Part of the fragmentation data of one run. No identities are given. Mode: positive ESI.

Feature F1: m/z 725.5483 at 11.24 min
98.9950 (15), 144.0712 (15), 145.0895 (18), 147.0147 (17), 166.0541 (17), 171.9330 (14), 183.1976 (15), 277.9700 (15), 339.3026 (14), 371.2402 (15), 464.3836 (15), 537.9717 (18), 542.4847 (49), 544.4984 (16), 666.4775 (100), 666.6331 (14), 667.4644 (28), 667.4792 (23)

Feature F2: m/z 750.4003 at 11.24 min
113.0582 (9), 151.0813 (9), 160.9728 (8), 164.0045 (13), 166.1617 (9), 181.0492 (16), 184.0713 (28), 253.0697 (44), 530.5375 (8), 590.5269 (8), 605.5353 (12), 655.3102 (8), 709.3742 (100), 710.3778 (61), 711.3732 (89), 712.3752 (22), 747.5441 (8), 747.6050 (12)

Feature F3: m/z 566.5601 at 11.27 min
81.0678 (13), 125.0723 (13), 243.2394 (12), 252.2674 (14), 254.2686 (14), 264.2668 (100), 265.2670 (34), 266.2847 (13), 281.2959 (15), 282.2787 (64), 283.2859 (17), 292.2933 (13), 300.2898 (12), 309.3282 (19), 310.3116 (50), 327.3369 (21), 521.0591 (12), 566.5527 (19)

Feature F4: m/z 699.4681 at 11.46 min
82.9601 (11), 87.0397 (12), 120.9649 (11), 174.0443 (11), 177.1580 (11), 184.0714 (100), 233.0285 (14), 337.1628 (15), 589.6091 (13), 641.5043 (20), 643.5369 (19), 658.5745 (11), 681.6027 (12), 692.2728 (12), 695.6511 (17), 696.5711 (11), 696.6995 (11), 697.4849 (12)

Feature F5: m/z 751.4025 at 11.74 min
87.9746 (17), 146.0011 (23), 158.9616 (14), 164.0011 (14), 184.0714 (36), 245.8934 (15), 253.0696 (15), 340.2888 (14), 454.3509 (16), 509.8692 (13), 551.4966 (14), 578.5272 (14), 587.5269 (14), 606.5528 (24), 709.3726 (100), 710.3770 (40), 711.3741 (65), 712.3843 (27)

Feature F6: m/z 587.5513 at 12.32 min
104.0069 (10), 133.0190 (10), 162.9962 (13), 191.0032 (12), 226.9427 (9), 268.9954 (10), 310.3156 (13), 323.1537 (10), 334.3120 (12), 408.1933 (11), 439.2083 (9), 500.5227 (10), 519.3893 (10), 530.8365 (9), 584.6106 (10), 585.5373 (17), 585.6120 (12), 587.5525 (100)

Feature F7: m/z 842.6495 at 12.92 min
101.0674 (15), 184.0692 (29), 186.1108 (21), 200.1199 (15), 226.9492 (20), 235.0918 (16), 279.0887 (50), 283.0123 (15), 297.0937 (100), 298.0965 (24), 299.1018 (15), 336.1339 (16), 571.2047 (16), 603.5284 (16), 782.5535 (23), 840.6378 (18), 840.7302 (16), 842.6472 (26)

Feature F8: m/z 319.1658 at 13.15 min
94.0660 (10), 107.0541 (11), 184.8840 (19), 197.0940 (11), 213.1088 (23), 213.1542 (14), 214.1072 (9), 215.0944 (18), 220.1087 (9), 225.1152 (14), 229.1086 (10), 236.1028 (16), 237.1080 (9), 238.1174 (19), 251.1244 (10), 262.1198 (18), 278.1422 (18), 319.1648 (100)

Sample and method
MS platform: maXis
Study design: Cultured microbial communities from cystic fibrosis sputum were grown in tubes and sectioned along an oxygen gradient. Tubes were treated with antibiotics (tobramycin) or left untreated, and sections were profiled by LC-MS.
Run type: blank
Project: 3D WinCF Tubes
Tags: cystic fibrosis
Repository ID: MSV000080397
